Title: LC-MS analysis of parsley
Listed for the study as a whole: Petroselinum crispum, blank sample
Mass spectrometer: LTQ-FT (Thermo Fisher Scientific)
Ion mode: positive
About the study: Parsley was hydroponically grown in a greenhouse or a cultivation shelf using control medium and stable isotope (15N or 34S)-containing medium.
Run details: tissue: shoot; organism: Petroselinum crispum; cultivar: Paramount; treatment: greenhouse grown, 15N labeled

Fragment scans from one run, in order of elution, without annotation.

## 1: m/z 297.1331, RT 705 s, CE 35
peaks = [
    (91.0046,2),
    (130.9123,5),
    (132.0758,5),
    (149.0597,100),
    (150.0378,86),
    (208.0524,2),
    (279.6961,2),
    (280.3443,3),
    (281.2516,2),
    (282.1914,2)
]

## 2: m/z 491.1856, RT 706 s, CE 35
peaks = [
    (184.9944,100),
    (227.0654,28),
    (268.2021,61),
    (343.1999,72),
    (375.3640,17),
    (447.4231,31),
    (455.1980,39),
    (473.1055,30)
]

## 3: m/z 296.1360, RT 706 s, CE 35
peaks = [
    (149.1241,56),
    (188.0686,100),
    (243.1057,72),
    (281.3294,32)
]

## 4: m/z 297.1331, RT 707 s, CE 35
peaks = [
    (132.1228,2),
    (148.9397,100),
    (150.1141,80),
    (172.8611,1),
    (181.0728,3),
    (207.9936,1),
    (261.9432,2),
    (279.1035,3),
    (280.1757,7),
    (281.0663,1)
]

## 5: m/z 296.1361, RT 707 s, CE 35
peaks = [
    (117.8898,55),
    (147.8589,100),
    (149.0753,62),
    (179.0912,65),
    (235.9292,79),
    (278.1487,94)
]

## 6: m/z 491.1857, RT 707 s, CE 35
peaks = [
    (209.1259,40),
    (223.0535,19),
    (357.4018,54),
    (359.2107,41),
    (361.2697,100)
]

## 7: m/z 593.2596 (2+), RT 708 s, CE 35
peaks = [
    (226.5939,21),
    (267.0665,23),
    (269.1192,20),
    (283.2078,23),
    (409.4401,17),
    (445.0146,100),
    (458.9869,44),
    (495.0453,38),
    (509.1324,29),
    (581.5828,84)
]

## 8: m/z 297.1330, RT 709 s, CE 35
peaks = [
    (95.1239,4),
    (102.0848,2),
    (126.0416,2),
    (131.0484,15),
    (148.9991,100),
    (150.0526,98),
    (212.1515,2),
    (262.1030,3),
    (282.3237,7),
    (289.0039,3)
]

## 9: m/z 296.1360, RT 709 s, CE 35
peaks = [
    (135.4998,38),
    (142.0502,35),
    (147.9830,43),
    (149.2390,46),
    (226.3338,23),
    (239.3471,100),
    (278.2919,32)
]

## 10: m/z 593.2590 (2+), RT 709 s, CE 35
peaks = [
    (251.1009,36),
    (291.3047,51),
    (326.9564,50),
    (345.0206,39),
    (445.3779,100),
    (494.9486,56)
]

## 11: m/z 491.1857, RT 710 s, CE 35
peaks = [
    (149.0081,100),
    (218.9991,24),
    (296.3263,19),
    (404.2458,32),
    (445.5140,26),
    (473.3438,48)
]

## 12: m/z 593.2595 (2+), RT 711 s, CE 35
peaks = [
    (185.1273,9),
    (445.1678,100),
    (575.0692,13)
]

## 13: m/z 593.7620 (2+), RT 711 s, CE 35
peaks = [
    (248.9946,51),
    (250.7228,55),
    (298.0452,20),
    (445.1725,100),
    (446.9738,83),
    (463.0523,37),
    (503.1773,52),
    (518.4225,48),
    (575.6023,24)
]

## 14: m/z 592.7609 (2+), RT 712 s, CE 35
peaks = [
    (301.2695,49),
    (316.1891,87),
    (316.8422,63),
    (370.9352,41),
    (389.2666,36),
    (425.3248,100),
    (434.1940,37),
    (444.0276,77),
    (459.0454,53),
    (574.2084,40)
]

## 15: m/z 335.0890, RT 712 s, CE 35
peaks = [
    (186.9545,6),
    (317.0676,100)
]

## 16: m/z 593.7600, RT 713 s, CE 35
peaks = [
    (203.1277,82),
    (315.0501,94),
    (316.9801,100),
    (445.3024,94),
    (494.7645,59),
    (502.8439,94)
]

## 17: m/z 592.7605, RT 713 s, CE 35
peaks = [
    (208.8693,9),
    (317.1385,16),
    (371.1670,7),
    (384.0912,8),
    (398.7605,9),
    (444.3059,100),
    (445.1059,24),
    (486.8655,17),
    (494.2940,15),
    (495.1259,8)
]

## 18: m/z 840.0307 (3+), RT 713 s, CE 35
peaks = [
    (350.1380,19),
    (601.6271,78),
    (779.4893,100)
]

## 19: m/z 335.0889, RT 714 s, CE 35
peaks = [
    (187.0036,5),
    (215.0865,1),
    (317.1655,100)
]

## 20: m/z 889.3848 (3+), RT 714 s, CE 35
peaks = [
    (521.5360,77),
    (546.9980,83),
    (556.8864,91),
    (654.7642,100)
]

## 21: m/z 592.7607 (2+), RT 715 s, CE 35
peaks = [
    (283.0934,36),
    (298.2014,43),
    (299.0026,43),
    (304.4331,31),
    (398.9179,43),
    (405.2551,46),
    (427.0878,48),
    (443.9959,100),
    (444.8856,60),
    (994.3067,48)
]

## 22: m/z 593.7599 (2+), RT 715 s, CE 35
peaks = [
    (250.9503,12),
    (310.5816,20),
    (397.0224,11),
    (444.8915,100),
    (445.5123,18),
    (461.1825,18),
    (503.0869,16),
    (546.2557,22),
    (575.2654,66),
    (576.3494,19)
]

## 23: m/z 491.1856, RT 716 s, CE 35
peaks = [
    (148.9274,14),
    (150.1067,10),
    (239.1273,12),
    (257.7336,9),
    (285.2287,19),
    (313.1862,16),
    (344.2495,26),
    (363.0952,19),
    (462.9283,19),
    (474.1994,100)
]

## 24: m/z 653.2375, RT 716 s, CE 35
peaks = [
    (212.9524,24),
    (258.8967,23),
    (310.7493,91),
    (334.6831,90),
    (387.2008,21),
    (505.0654,100),
    (533.0281,79),
    (555.5588,35),
    (633.7901,19),
    (636.8433,17)
]

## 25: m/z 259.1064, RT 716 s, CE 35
peaks = [
    (104.9499,100)
]

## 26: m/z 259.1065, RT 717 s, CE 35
peaks = [
    (104.9646,100)
]

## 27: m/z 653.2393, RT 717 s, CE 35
peaks = [
    (213.0034,74),
    (297.0103,48),
    (311.0009,97),
    (324.9268,45),
    (342.9332,24),
    (445.3218,15),
    (457.2875,47),
    (504.9746,100),
    (506.3173,23),
    (555.0652,61)
]

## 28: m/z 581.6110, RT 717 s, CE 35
peaks = [
    (223.1401,25),
    (296.9263,43),
    (388.9746,8),
    (394.9846,6),
    (432.3126,22),
    (433.1166,100),
    (434.0216,9),
    (465.4590,8),
    (483.1353,10),
    (489.1110,6)
]

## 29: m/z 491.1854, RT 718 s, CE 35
peaks = [
    (149.0083,100),
    (150.1002,21),
    (185.0970,19),
    (271.0408,14),
    (306.1731,16),
    (371.9551,25),
    (376.1495,20),
    (421.3113,29),
    (445.0900,19),
    (447.2400,17)
]

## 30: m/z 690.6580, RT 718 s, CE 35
peaks = [
    (213.0032,100),
    (297.0544,77),
    (486.5247,53),
    (502.9871,37),
    (542.2087,32),
    (543.4258,85),
    (654.1442,28)
]

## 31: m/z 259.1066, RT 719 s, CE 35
peaks = [
    (104.9929,100)
]

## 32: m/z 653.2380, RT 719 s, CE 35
peaks = [
    (259.1653,15),
    (292.9245,16),
    (297.3146,14),
    (306.7953,20),
    (324.9171,100),
    (376.9988,23),
    (486.8052,30),
    (505.1237,34),
    (554.5171,32),
    (555.1736,47)
]

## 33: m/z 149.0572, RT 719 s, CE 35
peaks = [
    (103.0240,5),
    (130.9640,100)
]

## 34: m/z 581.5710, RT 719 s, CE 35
peaks = [
    (237.0448,6),
    (289.0938,7),
    (297.1796,26),
    (335.0875,9),
    (346.7764,6),
    (382.8380,6),
    (433.0938,100),
    (443.2075,6),
    (460.9657,5),
    (483.1360,24)
]

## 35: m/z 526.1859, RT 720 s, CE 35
peaks = [
    (347.2870,40),
    (374.0037,13),
    (379.1268,20),
    (395.3042,14),
    (437.2692,23),
    (438.4633,19),
    (467.1625,100),
    (507.2120,22),
    (508.2787,12),
    (509.2884,12)
]

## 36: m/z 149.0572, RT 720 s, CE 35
peaks = [
    (102.9573,7),
    (130.9418,100)
]

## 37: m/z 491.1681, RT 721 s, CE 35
peaks = [
    (149.1011,100),
    (313.2431,1),
    (314.8518,3),
    (338.9285,4),
    (392.8528,5),
    (419.2685,3),
    (472.9109,2)
]

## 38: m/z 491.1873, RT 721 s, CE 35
peaks = [
    (149.0251,100),
    (150.1510,1),
    (151.0765,1),
    (183.0772,3),
    (345.0732,5),
    (377.1696,2),
    (379.2638,1),
    (389.2262,1),
    (457.5254,1),
    (475.0697,2)
]

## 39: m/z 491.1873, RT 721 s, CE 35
peaks = [
    (148.0260,45),
    (149.0276,100),
    (149.9997,43),
    (197.0211,3),
    (319.1447,5),
    (321.2075,5),
    (361.1465,6),
    (379.3835,9),
    (399.7903,4),
    (473.9007,9)
]

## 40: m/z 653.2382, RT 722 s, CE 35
peaks = [
    (306.9832,21),
    (308.0832,16),
    (316.3259,42),
    (326.2513,100),
    (408.3411,22),
    (414.2227,17),
    (451.7330,21),
    (487.4553,27),
    (488.1619,15),
    (636.3232,29)
]

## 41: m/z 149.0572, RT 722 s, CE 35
peaks = [
    (103.0142,9),
    (130.9452,100)
]

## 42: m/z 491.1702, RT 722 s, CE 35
peaks = [
    (148.9458,100)
]

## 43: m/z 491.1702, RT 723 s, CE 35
peaks = [
    (148.9587,100),
    (150.8963,1),
    (183.0771,4),
    (345.0648,2)
]

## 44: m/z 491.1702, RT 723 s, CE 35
peaks = [
    (147.9989,1),
    (149.0634,100),
    (182.9893,4),
    (344.9729,2)
]

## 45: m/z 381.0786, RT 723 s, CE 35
peaks = [
    (135.1728,19),
    (193.1903,26),
    (207.8030,18),
    (231.0478,43),
    (233.0256,23),
    (243.0788,30),
    (246.9784,65),
    (336.3119,17),
    (351.4006,19),
    (363.2458,100)
]

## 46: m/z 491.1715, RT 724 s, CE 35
peaks = [
    (148.9509,100),
    (273.0190,1),
    (306.1738,3),
    (315.1968,3),
    (342.1548,2),
    (383.3073,2),
    (398.9191,1),
    (418.9261,6),
    (473.2285,5)
]

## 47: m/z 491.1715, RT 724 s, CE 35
peaks = [
    (148.9796,100),
    (182.9756,6),
    (345.0953,1),
    (361.1674,1)
]

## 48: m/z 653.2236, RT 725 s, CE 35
peaks = [
    (271.0719,8),
    (288.7998,24),
    (310.8771,9),
    (324.2220,12),
    (324.9830,100),
    (342.8381,28),
    (473.1627,14),
    (486.6710,50),
    (504.5757,7),
    (635.0032,10)
]

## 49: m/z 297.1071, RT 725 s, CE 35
peaks = [
    (104.9763,100),
    (116.9503,1),
    (135.0592,29),
    (148.9590,8),
    (207.1123,4),
    (236.9268,66),
    (261.1450,2),
    (278.9972,11),
    (281.2259,2)
]

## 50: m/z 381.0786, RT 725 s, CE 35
peaks = [
    (230.9054,71),
    (233.0548,14),
    (247.1622,23),
    (290.0429,100),
    (291.0354,45),
    (308.1459,25),
    (322.2005,11),
    (361.8708,15),
    (363.3161,21),
    (366.2145,15)
]

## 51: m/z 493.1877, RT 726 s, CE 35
peaks = [
    (148.9329,100),
    (183.0338,7),
    (344.8443,3),
    (361.1050,1)
]

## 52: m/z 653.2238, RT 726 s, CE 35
peaks = [
    (288.7142,49),
    (306.9608,12),
    (324.3513,20),
    (325.0438,100),
    (342.9483,35),
    (473.0788,22),
    (486.7286,55),
    (504.4113,11),
    (505.0453,12),
    (635.0323,17)
]

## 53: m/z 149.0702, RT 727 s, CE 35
peaks = [
    (102.9492,13),
    (130.8916,100)
]

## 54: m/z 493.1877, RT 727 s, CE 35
peaks = [
    (148.9861,100),
    (150.0902,50),
    (183.1928,3),
    (183.9865,11),
    (344.9150,3),
    (346.0496,10),
    (361.1078,6),
    (361.9997,30),
    (379.0018,9),
    (380.0454,12)
]

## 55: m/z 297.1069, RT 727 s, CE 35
peaks = [
    (89.0207,2),
    (105.0010,100),
    (117.0067,4),
    (135.0750,75),
    (148.9581,8),
    (207.0386,3),
    (237.0313,82),
    (261.1343,5),
    (279.0729,24),
    (281.1178,3)
]

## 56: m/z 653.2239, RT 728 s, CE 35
peaks = [
    (271.0261,11),
    (288.9375,35),
    (306.9496,8),
    (310.8834,8),
    (324.8517,100),
    (342.9205,16),
    (472.9103,11),
    (486.4539,26),
    (487.1252,18),
    (504.8436,17)
]

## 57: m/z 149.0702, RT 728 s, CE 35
peaks = [
    (85.0012,1),
    (102.9269,14),
    (130.9735,100)
]

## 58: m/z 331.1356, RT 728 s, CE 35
peaks = [
    (102.0387,13),
    (106.0113,12),
    (121.0082,33),
    (130.9512,9),
    (148.9607,100),
    (176.9480,4),
    (240.1743,9),
    (255.0266,5),
    (259.0807,9),
    (313.3743,52)
]

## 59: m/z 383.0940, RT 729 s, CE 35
peaks = [
    (203.0273,19),
    (221.1116,27),
    (233.0483,19),
    (263.0790,26),
    (267.2419,17),
    (284.3018,24),
    (321.0394,20),
    (323.1711,24),
    (346.8412,40),
    (365.1564,100)
]

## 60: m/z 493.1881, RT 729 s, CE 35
peaks = [
    (147.8975,4),
    (148.9464,100),
    (150.0783,64),
    (183.1923,21),
    (345.9333,8),
    (361.3510,6),
    (362.0668,13),
    (378.7422,5),
    (380.0252,10),
    (476.8734,8)
]

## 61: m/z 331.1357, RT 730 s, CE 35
peaks = [
    (102.0067,5),
    (105.9210,10),
    (120.9927,14),
    (130.9339,8),
    (148.9775,82),
    (218.9684,3),
    (253.1156,3),
    (254.9424,4),
    (286.2956,4),
    (312.3595,100)
]

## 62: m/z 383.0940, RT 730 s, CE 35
peaks = [
    (203.1664,13),
    (237.1736,71),
    (245.2988,15),
    (265.2654,26),
    (291.7985,100),
    (321.2943,56),
    (337.3488,24),
    (364.2989,23),
    (364.9859,67)
]

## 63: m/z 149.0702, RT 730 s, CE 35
peaks = [
    (84.9951,1),
    (102.9521,17),
    (130.9309,100)
]

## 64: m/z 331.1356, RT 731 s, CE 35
peaks = [
    (101.9642,4),
    (106.0272,5),
    (120.9040,4),
    (130.9896,6),
    (148.9703,100),
    (240.2268,4),
    (253.0432,3),
    (254.7833,3),
    (312.3620,98),
    (313.3412,32)
]

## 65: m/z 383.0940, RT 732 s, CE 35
peaks = [
    (161.1408,22),
    (203.0204,100),
    (221.1554,96),
    (290.9404,59),
    (292.0869,42),
    (336.9442,52),
    (339.0740,30),
    (364.2167,16),
    (365.0764,58),
    (365.8286,38)
]

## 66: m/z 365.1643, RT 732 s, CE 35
peaks = [
    (182.8883,10),
    (203.0103,14),
    (205.1739,10),
    (216.9739,8),
    (245.1440,6),
    (274.1350,100),
    (275.0881,14),
    (283.0479,9),
    (305.2576,25),
    (347.2109,30)
]

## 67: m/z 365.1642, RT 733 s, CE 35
peaks = [
    (205.1640,5),
    (217.1962,10),
    (245.1268,7),
    (264.9988,7),
    (274.1967,100),
    (275.1511,15),
    (284.2088,5),
    (305.1320,18),
    (337.2890,6),
    (347.2015,27)
]

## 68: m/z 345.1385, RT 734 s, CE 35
peaks = [
    (111.0367,1),
    (129.0150,3),
    (147.0270,11),
    (165.0162,10),
    (182.9629,100),
    (327.3614,1)
]

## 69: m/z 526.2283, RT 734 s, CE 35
peaks = [
    (328.1856,69),
    (347.2637,38),
    (353.7131,30),
    (355.3274,59),
    (379.1661,24),
    (381.1971,100),
    (406.2272,71),
    (428.0159,26),
    (437.1840,48),
    (508.9968,36)
]

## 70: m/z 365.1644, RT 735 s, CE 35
peaks = [
    (153.1635,7),
    (183.1248,9),
    (205.1507,24),
    (217.1482,5),
    (245.0688,6),
    (274.0815,100),
    (305.1976,28),
    (329.2591,10),
    (337.2518,5),
    (347.1832,41)
]

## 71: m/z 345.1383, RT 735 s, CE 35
peaks = [
    (128.9826,3),
    (147.0579,11),
    (165.0070,13),
    (182.9876,100),
    (326.2678,2),
    (326.8836,2)
]

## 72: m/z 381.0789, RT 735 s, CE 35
peaks = [
    (229.9115,8),
    (259.0091,10),
    (260.2256,20),
    (264.9344,9),
    (290.2008,100),
    (291.2750,8),
    (317.2952,13),
    (350.3860,13),
    (362.2843,20),
    (363.2041,36)
]

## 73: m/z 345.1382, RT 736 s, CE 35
peaks = [
    (128.9347,3),
    (147.0414,13),
    (165.0118,13),
    (182.9383,100)
]

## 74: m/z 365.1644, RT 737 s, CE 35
peaks = [
    (165.0118,5),
    (186.0372,9),
    (204.0674,12),
    (205.1728,19),
    (274.9676,100),
    (276.2133,11),
    (283.6971,13),
    (330.1230,6),
    (331.2011,6),
    (348.1634,32)
]

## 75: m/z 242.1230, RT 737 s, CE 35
peaks = [
    (114.8644,10),
    (141.1449,12),
    (147.8250,10),
    (154.0316,36),
    (182.9307,100),
    (206.0835,22),
    (213.9830,45),
    (224.1878,16),
    (225.0773,17),
    (234.0591,10)
]

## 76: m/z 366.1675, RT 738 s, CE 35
peaks = [
    (186.1747,2),
    (204.0531,14),
    (205.0988,2),
    (218.0349,4),
    (275.0728,100),
    (285.7346,4),
    (292.3034,4),
    (320.3983,4),
    (348.0683,22),
    (349.2253,11)
]

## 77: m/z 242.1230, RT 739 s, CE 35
peaks = [
    (154.1517,28),
    (171.1772,54),
    (183.1293,51),
    (193.0717,24),
    (196.1098,64),
    (206.1296,27),
    (214.2411,25),
    (224.0324,100),
    (225.1474,95),
    (232.7570,45)
]

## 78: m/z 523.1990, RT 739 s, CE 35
peaks = [
    (148.9443,100),
    (149.8141,3),
    (161.1961,3),
    (182.9570,56),
    (324.9973,3),
    (326.2139,2),
    (330.6796,3),
    (340.9842,26),
    (374.7069,5),
    (419.4274,4)
]

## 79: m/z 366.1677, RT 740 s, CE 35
peaks = [
    (204.1529,80),
    (205.0430,57),
    (235.9393,40),
    (250.1611,13),
    (259.0462,22),
    (275.2535,85),
    (276.2590,13),
    (305.3061,10),
    (324.1584,16),
    (348.1492,100)
]

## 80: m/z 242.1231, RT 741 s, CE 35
peaks = [
    (97.0479,6),
    (164.0273,7),
    (168.0034,6),
    (183.0901,10),
    (214.2688,5),
    (224.1730,100),
    (225.1208,21)
]

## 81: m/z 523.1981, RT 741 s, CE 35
peaks = [
    (148.9488,100),
    (164.9972,12),
    (179.0590,6),
    (182.9943,43),
    (266.0135,2),
    (340.8601,27),
    (343.0905,2),
    (374.8629,4),
    (419.0483,3),
    (504.8046,2)
]

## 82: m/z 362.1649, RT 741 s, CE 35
peaks = [
    (125.0107,9),
    (231.2033,100),
    (232.2079,83),
    (245.1369,9),
    (246.1571,15),
    (264.9672,9),
    (276.1400,10),
    (301.0848,49),
    (302.2906,67),
    (353.3335,16)
]

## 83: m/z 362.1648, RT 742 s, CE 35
peaks = [
    (142.8829,6),
    (231.1586,100),
    (232.2114,54),
    (245.7723,8),
    (262.1705,9),
    (283.2964,5),
    (301.1378,24),
    (302.1447,9),
    (344.2979,15),
    (345.1479,4)
]

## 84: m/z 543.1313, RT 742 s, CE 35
peaks = [
    (363.0685,11),
    (371.3159,3),
    (372.2280,3),
    (381.1207,100)
]

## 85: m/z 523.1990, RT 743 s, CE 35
peaks = [
    (148.9395,98),
    (179.0828,3),
    (183.0540,44),
    (259.3084,9),
    (296.2939,4),
    (340.9041,100),
    (399.3510,6),
    (419.4958,4),
    (463.7640,8),
    (486.2278,6)
]

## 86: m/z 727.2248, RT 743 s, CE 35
peaks = [
    (296.2232,31),
    (368.2748,48),
    (370.2148,40),
    (414.0924,100),
    (445.4310,24),
    (544.5307,31),
    (555.7913,39)
]

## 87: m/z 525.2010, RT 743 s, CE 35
peaks = [
    (290.2194,14),
    (347.3961,22),
    (355.0671,19),
    (364.9480,100),
    (407.4453,7),
    (427.9668,14),
    (433.8185,8),
    (435.1724,14),
    (445.1277,24),
    (457.1102,11)
]

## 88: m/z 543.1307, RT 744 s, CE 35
peaks = [
    (363.1470,9),
    (371.0072,2),
    (381.0295,100)
]

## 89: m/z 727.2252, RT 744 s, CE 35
peaks = [
    (381.9543,42),
    (383.1826,100),
    (489.1815,22),
    (504.1438,24),
    (555.2713,76),
    (565.1176,41),
    (594.3584,25),
    (708.7496,18)
]

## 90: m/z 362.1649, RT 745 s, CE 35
peaks = [
    (197.1069,12),
    (231.2196,100),
    (232.2149,40),
    (246.2359,6),
    (274.1681,15),
    (283.2884,8),
    (301.1729,36),
    (302.2838,21),
    (344.1153,15),
    (345.0290,7)
]

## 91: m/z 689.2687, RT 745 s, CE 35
peaks = [
    (275.2025,27),
    (355.9067,76),
    (409.1882,33),
    (435.3722,41),
    (436.2055,62),
    (495.0155,66),
    (516.6675,100),
    (517.3425,82),
    (527.3182,84),
    (670.9036,78)
]

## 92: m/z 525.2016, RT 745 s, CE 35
peaks = [
    (149.0934,23),
    (151.1368,13),
    (273.0825,42),
    (353.3735,19),
    (363.3458,7),
    (401.2038,7),
    (405.2582,16),
    (443.8079,100),
    (506.5687,10),
    (507.3071,66)
]

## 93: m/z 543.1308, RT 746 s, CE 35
peaks = [
    (363.1548,5),
    (371.8292,2),
    (381.1439,100)
]

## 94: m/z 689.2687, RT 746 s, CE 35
peaks = [
    (346.1108,4),
    (367.0574,4),
    (435.2330,4),
    (436.0366,4),
    (436.7560,10),
    (516.0691,13),
    (516.6844,100),
    (517.3011,17),
    (527.0904,36),
    (671.0552,6)
]

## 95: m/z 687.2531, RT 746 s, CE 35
peaks = [
    (265.3018,29),
    (356.9984,15),
    (494.0538,17),
    (516.2175,56),
    (525.0781,100),
    (526.5657,18),
    (668.7019,78),
    (670.4714,17)
]

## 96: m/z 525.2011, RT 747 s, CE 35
peaks = [
    (180.7800,49),
    (242.2158,33),
    (326.1503,30),
    (326.7964,13),
    (353.2968,37),
    (363.1970,100),
    (444.1260,93),
    (444.8798,21),
    (487.0121,11),
    (507.3708,44)
]

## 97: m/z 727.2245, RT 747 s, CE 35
peaks = [
    (313.0947,48),
    (399.0698,57),
    (488.5838,100),
    (497.6540,85)
]

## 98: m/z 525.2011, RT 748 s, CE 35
peaks = [
    (190.9651,16),
    (192.0424,81),
    (324.9429,19),
    (345.0464,14),
    (363.0462,100),
    (444.2496,83)
]

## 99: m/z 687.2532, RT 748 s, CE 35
peaks = [
    (219.0727,22),
    (354.3592,100),
    (367.1147,27),
    (516.3145,75),
    (523.8120,30),
    (524.7196,42),
    (525.5140,77),
    (668.7736,25)
]

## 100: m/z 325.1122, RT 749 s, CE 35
peaks = [
    (127.0192,7),
    (144.8792,17),
    (162.8928,50),
    (258.8109,6),
    (268.1448,100),
    (269.1544,16),
    (270.9491,17),
    (288.2403,10),
    (288.8904,43),
    (306.9167,9)
]
